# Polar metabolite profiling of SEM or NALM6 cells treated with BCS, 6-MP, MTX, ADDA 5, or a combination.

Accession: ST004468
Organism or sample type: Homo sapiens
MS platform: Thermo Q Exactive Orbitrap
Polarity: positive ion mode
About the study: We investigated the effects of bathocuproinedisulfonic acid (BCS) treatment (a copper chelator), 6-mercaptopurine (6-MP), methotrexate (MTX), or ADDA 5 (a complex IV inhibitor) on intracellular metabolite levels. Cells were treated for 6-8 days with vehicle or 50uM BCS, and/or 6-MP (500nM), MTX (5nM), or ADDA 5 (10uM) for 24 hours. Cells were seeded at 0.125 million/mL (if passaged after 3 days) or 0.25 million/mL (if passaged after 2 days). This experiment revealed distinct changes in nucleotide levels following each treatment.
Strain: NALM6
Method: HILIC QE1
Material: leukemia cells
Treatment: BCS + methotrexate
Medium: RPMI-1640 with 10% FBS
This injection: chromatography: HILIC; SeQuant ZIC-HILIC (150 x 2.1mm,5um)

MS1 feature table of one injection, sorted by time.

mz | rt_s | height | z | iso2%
354.102 | 554 | 6.4e5 | - | -
368.082 | 554 | 5.8e5 | - | -
260.076 | 554 | 5.8e5 | - | -
324.092 | 554 | 5.3e5 | - | -
208.045 | 554 | 5.2e5 | - | -
340.087 | 554 | 5.1e5 | - | -
100.112 | 554 | 5.1e5 | - | -
224.076 | 554 | 4.8e5 | - | -
248.076 | 554 | 4.5e5 | - | -
329.061 | 554 | 4.5e5 | - | -
264.071 | 554 | 4.4e5 | - | -
238.092 | 554 | 4.0e5 | - | -
308.097 | 554 | 3.9e5 | - | -
242.065 | 554 | 3.8e5 | - | -
203.066 | 554 | 3.4e5 | - | -
348.070 | 554 | 3.3e5 | - | -
285.071 | 554 | 3.3e5 | - | -
195.076 | 554 | 3.1e5 | - | -
113.023 | 554 | 3.0e5 | - | -
177.065 | 554 | 2.8e5 | - | -
225.039 | 554 | 2.8e5 | - | -
385.061 | 554 | 2.4e5 | - | -
365.069 | 554 | 2.3e5 | - | -
262.103 | 554 | 1.8e5 | - | -
178.122 | 554 | 1.7e5 | - | -
365.118 | 554 | 1.6e5 | - | -
323.108 | 554 | 1.6e5 | - | -
217.082 | 554 | 1.6e5 | - | -
156.065 | 554 | 1.5e5 | - | -
148.054 | 554 | 1.5e5 | - | -
246.060 | 554 | 1.3e5 | - | -
148.066 | 554 | 1.3e5 | - | -
228.071 | 554 | 1.3e5 | - | -
208.081 | 554 | 1.2e5 | - | -
249.071 | 554 | 1.2e5 | - | -
445.097 | 554 | 1.2e5 | - | -
307.113 | 554 | 1.1e5 | - | -
272.076 | 554 | 1.1e5 | - | -
261.060 | 554 | 9.7e4 | - | -
179.081 | 554 | 9.0e4 | - | -
312.092 | 554 | 8.7e4 | - | -
166.091 | 554 | 8.6e4 | - | -
333.085 | 554 | 8.6e4 | - | -
307.077 | 554 | 8.5e4 | - | -
158.044 | 556 | 6.4e5 | - | -
206.066 | 556 | 6.2e5 | - | -
168.029 | 556 | 6.1e5 | - | -
371.036 | 556 | 5.0e5 | - | -
221.076 | 556 | 5.0e5 | - | -
164.055 | 556 | 4.8e5 | - | -
265.103 | 556 | 4.6e5 | - | -
156.029 | 556 | 4.5e5 | - | -
285.094 | 556 | 3.5e5 | - | -
160.060 | 556 | 3.5e5 | - | -
363.054 | 556 | 3.0e5 | - | -
273.071 | 556 | 3.0e5 | - | -
192.086 | 556 | 3.0e5 | - | -
367.098 | 556 | 2.7e5 | - | -
224.055 | 556 | 2.7e5 | - | -
290.086 | 556 | 2.6e5 | - | -
306.082 | 556 | 2.5e5 | - | -
190.034 | 556 | 2.5e5 | - | -
184.082 | 556 | 2.5e5 | - | -
358.097 | 556 | 2.5e5 | - | -
305.050 | 556 | 2.5e5 | - | -
300.071 | 556 | 2.3e5 | - | -
178.050 | 556 | 2.2e5 | - | -
337.031 | 556 | 1.9e5 | - | -
142.026 | 556 | 1.9e5 | - | -
216.050 | 556 | 1.9e5 | - | -
451.119 | 556 | 1.9e5 | - | -
188.055 | 556 | 1.7e5 | - | -
215.102 | 556 | 1.7e5 | - | -
243.049 | 556 | 1.6e5 | - | -
144.029 | 556 | 1.5e5 | - | -
277.066 | 556 | 1.5e5 | - | -
182.044 | 556 | 1.5e5 | - | -
426.123 | 556 | 1.5e5 | - | -
170.044 | 556 | 1.4e5 | - | -
239.138 | 556 | 1.4e5 | - | -
209.076 | 556 | 1.3e5 | - | -
405.113 | 556 | 1.3e5 | - | -
335.097 | 556 | 1.3e5 | - | -
378.102 | 556 | 1.2e5 | - | -
381.113 | 556 | 1.2e5 | - | -
138.091 | 556 | 1.2e5 | - | -
408.046 | 556 | 1.2e5 | - | -
314.050 | 556 | 1.2e5 | - | -
174.127 | 556 | 1.1e5 | - | -
344.058 | 556 | 1.1e5 | - | -
489.084 | 556 | 1.0e5 | - | -
383.093 | 556 | 9.6e4 | - | -
206.102 | 556 | 9.0e4 | - | -
131.085 | 556 | 8.7e4 | - | -
375.090 | 556 | 8.1e4 | - | -
760.584 | 558 | 2.8e5 | - | -
186.040 | 558 | 2.6e5 | - | -
140.034 | 558 | 2.1e5 | - | -
141.018 | 558 | 1.7e5 | - | -
166.050 | 558 | 1.5e5 | - | -
362.157 | 558 | 1.4e5 | - | -
421.108 | 558 | 1.3e5 | - | -
352.320 | 558 | 9.8e4 | - | -
384.077 | 559 | 5.4e5 | - | -
365.082 | 559 | 4.3e5 | - | -
366.066 | 559 | 3.7e5 | - | -
335.108 | 559 | 1.7e5 | - | -
128.070 | 559 | 1.2e5 | - | -
289.055 | 559 | 1.1e5 | - | -
111.091 | 561 | 6.3e5 | - | -
442.085 | 561 | 2.4e5 | - | -
336.092 | 561 | 2.0e5 | - | -
355.097 | 561 | 1.9e5 | - | -
236.124 | 561 | 1.8e5 | - | -
461.206 | 561 | 1.3e5 | - | -
284.097 | 561 | 1.2e5 | - | -
283.078 | 561 | 1.2e5 | - | -
356.129 | 561 | 1.1e5 | - | -
210.039 | 561 | 1.1e5 | - | -
124.096 | 561 | 1.1e5 | - | -
160.097 | 561 | 1.0e5 | - | -
338.157 | 561 | 9.4e4 | - | -
548.228 | 561 | 9.2e4 | - | -
364.087 | 561 | 9.1e4 | - | -
237.163 | 561 | 8.8e4 | - | -
170.117 | 561 | 8.3e4 | - | -
148.067 | 561 | 8.1e4 | - | -
481.129 | 561 | 7.1e4 | - | -
389.080 | 561 | 6.9e4 | - | -
314.074 | 562 | 7.8e5 | - | -
186.062 | 562 | 7.7e5 | - | -
337.087 | 562 | 7.5e5 | - | -
101.071 | 562 | 7.3e5 | - | -
213.048 | 562 | 5.6e5 | - | -
113.107 | 562 | 5.2e5 | - | -
288.071 | 562 | 5.2e5 | - | -
236.076 | 562 | 4.9e5 | - | -
177.087 | 562 | 4.2e5 | - | -
124.082 | 562 | 4.0e5 | - | -
444.078 | 562 | 2.9e5 | - | -
226.055 | 562 | 2.6e5 | - | -
97.028 | 562 | 1.6e5 | - | -
245.113 | 562 | 1.5e5 | - | -
607.100 | 562 | 1.3e5 | - | -
249.119 | 562 | 1.3e5 | - | -
197.092 | 562 | 1.1e5 | - | -
151.086 | 562 | 1.1e5 | - | -
113.034 | 562 | 9.9e4 | - | -
197.044 | 562 | 9.1e4 | - | -
172.133 | 562 | 8.8e4 | - | -
229.199 | 562 | 8.6e4 | - | -
194.065 | 562 | 7.9e4 | - | -
346.076 | 562 | 7.7e4 | - | -
141.040 | 564 | 5.8e5 | - | -
213.086 | 564 | 2.2e5 | - | -
253.008 | 564 | 1.4e5 | - | -
113.045 | 564 | 1.3e5 | - | -
174.997 | 564 | 7.0e4 | - | -
124.091 | 566 | 5.8e5 | - | -
124.049 | 566 | 1.9e5 | - | -
124.094 | 566 | 1.5e5 | - | -
124.082 | 569 | 6.5e5 | - | -
244.045 | 569 | 4.3e5 | - | -
124.093 | 569 | 3.1e5 | - | -
182.165 | 569 | 1.5e5 | - | -
359.069 | 569 | 1.1e5 | - | -
125.092 | 569 | 1.1e5 | - | -
324.058 | 569 | 1.0e5 | - | -
492.007 | 569 | 1.0e5 | - | -
377.082 | 569 | 9.8e4 | - | -
248.087 | 569 | 8.0e4 | - | -
361.087 | 569 | 7.8e4 | - | -
118.065 | 569 | 6.3e4 | - | -
198.039 | 569 | 6.0e4 | - | -
386.095 | 571 | 2.6e5 | - | -
371.129 | 571 | 1.8e5 | - | -
144.138 | 571 | 1.0e5 | - | -
228.232 | 571 | 9.9e4 | - | -
252.993 | 571 | 8.3e4 | - | -
450.018 | 571 | 8.1e4 | - | -
345.056 | 571 | 7.5e4 | - | -
201.050 | 571 | 7.3e4 | - | -
243.026 | 572 | 2.3e5 | - | -
357.055 | 572 | 1.8e5 | - | -
347.059 | 572 | 7.5e4 | - | -
175.071 | 572 | 7.4e4 | - | -
213.159 | 572 | 7.1e4 | - | -
420.113 | 572 | 6.6e4 | - | -
283.018 | 574 | 2.3e5 | - | -
209.003 | 574 | 2.2e5 | - | -
280.066 | 574 | 1.7e5 | - | -
364.098 | 574 | 9.9e4 | - | -
282.132 | 574 | 9.3e4 | - | -
161.071 | 574 | 6.2e4 | - | -
393.102 | 574 | 6.2e4 | - | -
214.180 | 574 | 5.8e4 | - | -
181.097 | 574 | 5.5e4 | - | -
159.149 | 574 | 5.2e4 | - | -
339.103 | 575 | 3.8e5 | - | -
518.256 | 575 | 3.7e5 | - | -
438.220 | 575 | 2.2e5 | - | -
332.108 | 575 | 1.1e5 | - | -
166.108 | 575 | 1.1e5 | - | -
141.138 | 575 | 1.1e5 | - | -
258.071 | 575 | 9.9e4 | - | -
150.127 | 575 | 8.2e4 | - | -
276.195 | 575 | 8.0e4 | - | -
412.389 | 575 | 7.9e4 | - | -
376.086 | 575 | 7.6e4 | - | -
452.245 | 575 | 6.9e4 | - | -
154.061 | 575 | 6.7e4 | - | -
248.123 | 575 | 6.1e4 | - | -
212.212 | 575 | 5.8e4 | - | -
319.077 | 577 | 4.3e5 | - | -
254.107 | 577 | 2.7e5 | - | -
295.077 | 577 | 2.7e5 | - | -
386.162 | 577 | 1.9e5 | - | -
165.065 | 577 | 1.2e5 | - | -
390.102 | 577 | 1.1e5 | - | -
149.082 | 577 | 9.5e4 | - | -
200.183 | 577 | 8.8e4 | - | -
198.149 | 577 | 8.4e4 | - | -
152.047 | 577 | 7.5e4 | - | -
112.075 | 577 | 6.8e4 | - | -
595.202 | 579 | 1.2e5 | - | -
383.119 | 579 | 1.0e5 | - | -
147.091 | 579 | 7.1e4 | - | -
421.108 | 579 | 6.5e4 | - | -
124.082 | 580 | 6.5e5 | - | -
338.071 | 580 | 2.0e5 | - | -
354.227 | 580 | 8.0e4 | - | -
99.055 | 580 | 7.7e4 | - | -
126.066 | 580 | 7.6e4 | - | -
399.049 | 580 | 6.6e4 | - | -
133.079 | 580 | 6.4e4 | - | -
194.084 | 580 | 5.1e4 | - | -
192.076 | 580 | 4.9e4 | - | -
292.066 | 582 | 1.4e5 | - | -
142.948 | 582 | 6.8e4 | - | -
221.055 | 582 | 5.6e4 | - | -
360.054 | 584 | 1.3e5 | - | -
289.066 | 584 | 1.1e5 | - | -
270.148 | 584 | 8.6e4 | - | -
156.138 | 584 | 6.7e4 | - | -
503.230 | 584 | 6.6e4 | - | -
72.081 | 584 | 6.4e4 | - | -
237.196 | 584 | 5.9e4 | - | -
391.036 | 584 | 4.9e4 | - | -
273.036 | 585 | 3.8e5 | - | -
329.061 | 585 | 2.5e5 | - | -
444.379 | 585 | 1.8e5 | - | -
467.101 | 585 | 1.7e5 | - | -
370.167 | 585 | 1.5e5 | - | -
210.196 | 585 | 1.2e5 | - | -
445.977 | 585 | 1.2e5 | - | -
346.088 | 585 | 1.2e5 | - | -
394.097 | 585 | 1.1e5 | - | -
385.027 | 585 | 1.0e5 | - | -
150.997 | 585 | 1.0e5 | - | -
428.384 | 585 | 9.8e4 | - | -
447.067 | 585 | 8.8e4 | - | -
222.060 | 585 | 7.7e4 | - | -
169.060 | 585 | 7.2e4 | - | -
439.223 | 585 | 7.1e4 | - | -
307.113 | 585 | 7.1e4 | - | -
393.290 | 585 | 7.1e4 | - | -
222.097 | 585 | 6.5e4 | - | -
330.336 | 585 | 6.5e4 | - | -
85.076 | 585 | 6.4e4 | - | -
212.164 | 585 | 6.3e4 | - | -
278.120 | 585 | 5.6e4 | - | -
139.123 | 587 | 8.0e5 | - | -
484.129 | 587 | 4.1e5 | 1 | -
230.027 | 587 | 3.3e5 | - | -
435.219 | 587 | 3.0e5 | 1 | -
318.080 | 587 | 2.9e5 | - | -
123.079 | 587 | 1.7e5 | - | -
313.029 | 587 | 1.5e5 | - | -
228.050 | 587 | 1.2e5 | - | -
389.129 | 587 | 1.0e5 | - | -
410.373 | 587 | 9.9e4 | - | -
342.043 | 587 | 9.8e4 | - | -
135.101 | 587 | 7.5e4 | - | -
233.084 | 587 | 6.0e4 | - | -
227.066 | 587 | 5.8e4 | - | -
143.081 | 587 | 5.6e4 | - | -
174.076 | 587 | 5.1e4 | - | -
156.990 | 587 | 4.9e4 | - | -
124.076 | 588 | 7.0e4 | - | -
158.165 | 588 | 6.5e4 | - | -
362.069 | 590 | 2.6e5 | - | -
318.092 | 590 | 1.1e5 | - | -
403.097 | 590 | 5.5e4 | - | -
136.021 | 592 | 1.3e5 | - | -
393.102 | 592 | 7.5e4 | - | -
157.080 | 592 | 5.8e4 | - | -
345.043 | 592 | 5.7e4 | - | -
598.000 | 595 | 6.0e5 | 1 | 13
159.157 | 595 | 1.8e5 | - | -
411.124 | 595 | 7.7e4 | - | -
537.191 | 595 | 6.8e4 | - | -
680.479 | 595 | 6.5e4 | - | -
243.061 | 595 | 6.2e4 | - | -
100.063 | 597 | 7.8e5 | - | -
346.124 | 597 | 7.6e5 | 1 | -
261.071 | 597 | 5.2e5 | - | -
313.066 | 597 | 5.1e5 | - | -
391.098 | 597 | 2.9e5 | 1 | -
72.068 | 597 | 2.9e5 | - | -
722.509 | 597 | 1.1e5 | - | -
239.148 | 597 | 1.0e5 | - | -
376.098 | 597 | 9.8e4 | - | -
348.056 | 597 | 9.2e4 | - | -
161.055 | 597 | 7.4e4 | - | -
364.087 | 597 | 7.1e4 | - | -
482.996 | 597 | 7.0e4 | - | -
381.171 | 597 | 6.9e4 | - | -
126.087 | 597 | 6.6e4 | - | -
360.092 | 597 | 6.3e4 | - | -
287.064 | 597 | 6.1e4 | - | -
423.124 | 597 | 6.0e4 | - | -
151.096 | 597 | 5.3e4 | - | -
663.452 | 597 | 5.1e4 | - | -
389.080 | 598 | 3.8e5 | - | -
252.992 | 598 | 3.5e5 | - | -
331.076 | 598 | 2.7e5 | - | -
282.081 | 598 | 1.7e5 | - | -
406.097 | 598 | 8.2e4 | - | -
385.037 | 598 | 8.0e4 | - | -
342.092 | 598 | 7.4e4 | - | -
231.011 | 600 | 5.1e5 | - | -
124.082 | 600 | 4.9e5 | - | -
304.066 | 600 | 3.9e5 | - | -
349.087 | 600 | 2.9e5 | - | -
366.103 | 600 | 2.6e5 | - | -
320.061 | 600 | 2.3e5 | - | -
310.076 | 600 | 2.0e5 | - | -
274.055 | 600 | 1.9e5 | - | -
180.050 | 600 | 1.0e5 | - | -
307.077 | 600 | 1.0e5 | - | -
229.045 | 600 | 1.0e5 | - | -
424.108 | 600 | 8.5e4 | - | -
335.058 | 600 | 8.3e4 | - | -
268.966 | 600 | 7.3e4 | - | -
275.039 | 600 | 6.4e4 | - | -
179.045 | 600 | 6.2e4 | - | -
262.055 | 600 | 6.0e4 | - | -
442.063 | 601 | 4.2e5 | 1 | -
584.088 | 601 | 1.7e5 | - | -
447.018 | 601 | 1.6e5 | - | -
476.033 | 601 | 1.6e5 | - | -
441.066 | 601 | 1.0e5 | - | -
337.030 | 601 | 9.1e4 | - | -
343.039 | 601 | 6.8e4 | - | -
470.113 | 601 | 6.7e4 | - | -
315.081 | 601 | 5.1e4 | - | -
277.066 | 603 | 3.4e5 | - | -
334.076 | 603 | 2.8e5 | - | -
303.047 | 603 | 2.6e5 | - | -
422.035 | 603 | 1.3e5 | - | -
348.092 | 603 | 8.5e4 | - | -
454.997 | 603 | 7.6e4 | - | -
286.055 | 603 | 6.6e4 | - | -
420.114 | 603 | 6.1e4 | - | -
479.114 | 603 | 6.0e4 | - | -
167.034 | 603 | 5.6e4 | - | -
309.092 | 603 | 5.3e4 | - | -
124.125 | 605 | 1.5e5 | - | -
200.040 | 605 | 9.2e4 | - | -
199.144 | 605 | 8.3e4 | - | -
162.039 | 605 | 6.7e4 | - | -
216.018 | 605 | 6.1e4 | - | -
195.135 | 605 | 5.2e4 | - | -
407.129 | 606 | 6.5e4 | - | -
355.098 | 606 | 5.8e4 | - | -
365.026 | 606 | 5.5e4 | - | -
176.082 | 606 | 4.7e4 | - | -
170.081 | 606 | 4.7e4 | - | -
529.970 | 608 | 8.1e5 | 1 | 19
333.092 | 608 | 6.5e5 | 1 | -
737.993 | 608 | 5.2e5 | 1 | 13
561.921 | 608 | 3.8e5 | - | -
405.009 | 608 | 3.6e5 | - | -
602.948 | 608 | 3.1e5 | - | -
589.009 | 608 | 2.5e5 | - | -
226.055 | 608 | 2.5e5 | - | -
165.051 | 608 | 1.8e5 | - | -
252.071 | 608 | 1.7e5 | - | -
563.922 | 608 | 1.7e5 | 1 | 38
212.066 | 608 | 1.3e5 | - | -
567.969 | 608 | 1.1e5 | - | -
545.958 | 608 | 1.0e5 | - | -
452.103 | 608 | 1.0e5 | - | -
525.029 | 608 | 8.1e4 | - | -
376.087 | 608 | 7.2e4 | - | -
415.172 | 608 | 6.9e4 | - | -
601.951 | 608 | 6.4e4 | - | -
140.126 | 608 | 6.4e4 | - | -
404.121 | 608 | 5.7e4 | - | -
384.077 | 608 | 5.5e4 | - | -
